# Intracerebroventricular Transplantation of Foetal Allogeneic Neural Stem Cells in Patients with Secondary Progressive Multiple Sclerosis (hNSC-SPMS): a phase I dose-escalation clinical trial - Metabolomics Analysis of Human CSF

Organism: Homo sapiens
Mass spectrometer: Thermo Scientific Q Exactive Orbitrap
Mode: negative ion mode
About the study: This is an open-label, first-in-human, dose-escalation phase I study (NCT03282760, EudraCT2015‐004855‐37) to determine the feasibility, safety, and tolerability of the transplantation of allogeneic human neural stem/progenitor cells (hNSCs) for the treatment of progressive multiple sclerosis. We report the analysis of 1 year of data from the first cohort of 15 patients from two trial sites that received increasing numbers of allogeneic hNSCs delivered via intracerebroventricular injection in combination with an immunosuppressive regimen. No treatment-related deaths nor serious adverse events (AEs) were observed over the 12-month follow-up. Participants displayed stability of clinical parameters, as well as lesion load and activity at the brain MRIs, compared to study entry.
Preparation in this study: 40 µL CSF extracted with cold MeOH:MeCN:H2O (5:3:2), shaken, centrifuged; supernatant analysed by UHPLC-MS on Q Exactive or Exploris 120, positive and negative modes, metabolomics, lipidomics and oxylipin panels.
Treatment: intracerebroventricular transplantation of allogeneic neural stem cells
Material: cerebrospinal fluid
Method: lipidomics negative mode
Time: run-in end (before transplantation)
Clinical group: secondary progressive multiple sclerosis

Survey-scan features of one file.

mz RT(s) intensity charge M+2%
237.124 195 1.5e4 - -
259.122 195 1.4e4 - -
242.140 195 1.3e4 - -
239.445 195 1.2e4 - -
143.082 195 1.2e4 - -
142.086 195 8.1e3 - -
325.311 195 2.9e4 - -
222.684 195 2.0e4 - -
439.379 195 1.8e4 - -
533.156 195 7.6e4 1 27
804.108 195 7.5e4 - -
957.154 195 2.6e4 1 49
713.054 195 1.5e4 - -
807.102 195 1.2e4 - -
759.566 195 1.2e4 - -
929.133 195 1.1e4 - -
956.155 196 2.3e4 - -
930.134 196 1.1e4 - -
260.141 196 9.5e3 - -
931.133 196 1.8e4 - -
251.140 196 1.2e4 - -
202.108 196 1.1e4 - -
233.130 196 1.1e4 - -
152.082 197 1.3e4 - -
171.077 197 9.9e3 - -
148.051 197 9.5e3 - -
241.156 197 1.8e4 - -
317.977 197 1.6e4 - -
147.055 197 1.2e4 - -
875.147 197 9.3e3 - -
779.117 197 4.6e4 - -
781.116 197 4.4e4 1 -
267.136 197 1.1e4 - -
828.173 197 9.0e3 - -
400.999 198 1.4e4 - -
141.052 198 1.3e4 - -
213.124 198 1.2e4 - -
477.213 198 1.0e4 - -
222.680 198 3.7e4 - -
460.080 198 1.7e4 - -
525.079 198 1.2e4 - -
339.327 199 6.2e4 1 -
329.022 199 4.2e4 - -
729.179 199 3.8e4 1 48
365.032 199 2.4e4 - -
243.953 199 1.8e4 - -
175.087 199 1.3e4 - -
346.001 199 1.3e4 - -
189.103 199 1.1e4 - -
144.102 199 9.5e3 - -
299.051 199 8.0e3 - -
237.992 199 3.3e4 - -
441.018 199 2.1e4 - -
968.227 199 1.9e4 1 85
267.172 199 1.8e4 - -
534.355 199 1.5e4 - -
315.006 199 1.1e4 - -
200.173 199 1.1e4 - -
203.990 199 9.1e3 - -
684.174 199 1.1e5 - -
685.172 199 8.0e4 1 17
425.041 199 1.9e4 - -
392.966 199 1.7e4 - -
453.395 199 1.6e4 - -
245.151 199 1.2e4 - -
943.205 199 9.9e3 - -
746.170 200 8.9e4 1 50
719.150 200 8.3e4 1 74
269.151 200 5.3e4 - -
360.017 200 2.8e4 - -
284.991 200 2.0e4 - -
285.027 200 2.0e4 - -
761.585 200 1.9e4 - -
330.984 200 1.2e4 - -
351.017 200 1.2e4 - -
489.250 200 1.0e4 - -
583.103 200 9.3e3 - -
223.375 200 3.7e4 - -
171.113 200 3.4e4 - -
377.986 200 2.9e4 - -
271.941 200 2.3e4 - -
227.140 200 1.4e4 - -
226.108 200 1.2e4 - -
239.444 200 1.2e4 - -
126.055 200 9.5e3 - -
269.013 201 3.4e4 - -
318.994 201 2.6e4 - -
218.999 201 1.5e4 - -
201.322 201 1.1e4 - -
255.172 201 9.7e3 - -
184.134 201 9.4e3 - -
533.353 201 3.7e4 - -
467.411 201 1.2e4 - -
647.130 201 1.1e4 - -
243.135 201 1.1e4 - -
240.161 201 1.0e4 - -
353.343 202 3.3e4 - -
816.577 202 2.8e4 1 -
833.191 202 2.4e4 - -
834.191 202 2.2e4 - -
361.012 202 2.1e4 - -
896.191 202 2.0e4 1 88
869.166 202 1.8e4 1 96
840.577 202 1.8e4 - -
331.020 202 1.4e4 - -
816.180 202 1.2e4 - -
140.082 202 9.2e3 - -
280.167 202 9.2e3 - -
184.010 202 8.9e3 - -
188.010 203 2.0e4 - -
835.189 203 1.9e4 - -
209.093 203 1.5e4 - -
200.129 203 1.5e4 - -
815.180 203 1.4e4 - -
198.124 203 1.4e4 - -
243.054 203 1.3e4 - -
196.109 203 1.2e4 - -
211.919 203 1.1e4 - -
341.208 203 1.1e4 - -
427.003 203 9.1e3 - -
284.031 203 1.7e4 - -
381.011 203 1.5e4 - -
335.975 203 1.1e4 - -
317.004 203 9.2e3 - -
171.077 203 9.1e3 - -
201.061 204 4.5e4 - -
376.988 204 2.9e4 - -
378.984 204 1.8e4 - -
199.108 204 1.4e4 - -
203.990 204 1.3e4 - -
135.055 204 1.2e4 - -
304.979 204 1.1e4 - -
203.059 204 1.0e4 - -
220.014 204 9.8e3 - -
183.102 204 9.1e3 - -
157.097 204 5.3e4 - -
194.981 204 2.8e4 - -
159.014 204 2.6e4 - -
272.151 204 1.4e4 - -
270.216 204 1.1e4 - -
143.990 204 1.0e4 - -
646.132 204 1.0e4 - -
195.077 204 1.0e4 - -
185.030 204 9.1e3 - -
286.203 204 9.0e3 - -
258.984 204 8.9e3 - -
283.029 204 1.0e5 - -
189.007 204 2.8e4 - -
535.408 204 2.1e4 - -
172.993 204 1.9e4 - -
254.949 204 1.6e4 - -
241.119 204 1.4e4 - -
842.591 204 1.4e4 - -
127.087 204 1.4e4 - -
315.006 204 1.1e4 - -
267.136 204 1.1e4 - -
460.093 204 9.4e3 - -
238.156 204 9.3e3 - -
425.054 204 8.4e3 - -
222.977 205 3.7e4 - -
367.359 205 7.5e4 1 -
229.930 205 1.9e4 - -
182.093 205 1.5e4 - -
330.024 205 1.5e4 - -
346.012 205 1.4e4 - -
180.077 205 1.1e4 - -
305.216 205 1.1e4 - -
189.103 205 9.5e3 - -
214.108 205 8.8e3 - -
344.999 206 4.5e4 - -
177.968 206 2.1e4 - -
201.323 206 1.2e4 - -
162.066 206 1.1e4 - -
199.058 206 1.1e4 - -
239.446 206 1.0e4 - -
142.019 206 1.0e4 - -
140.082 206 7.6e3 - -
222.683 206 2.2e4 - -
380.006 206 8.9e3 - -
818.593 207 6.0e4 1 -
520.393 207 1.7e4 - -
360.977 207 1.5e4 - -
190.986 207 1.3e4 - -
281.187 207 9.5e3 - -
279.040 207 9.4e3 - -
345.034 207 3.7e4 - -
337.237 207 2.3e4 - -
212.948 207 1.4e4 - -
316.979 207 1.4e4 - -
242.140 207 9.8e3 - -
167.044 207 8.9e3 - -
238.990 207 4.2e4 - -
381.374 207 2.9e4 - -
174.992 207 2.5e4 - -
394.982 207 2.1e4 - -
188.971 207 1.6e4 - -
364.989 207 1.3e4 - -
132.056 207 8.3e3 - -
509.362 208 5.8e4 1 37
299.007 208 5.2e4 - -
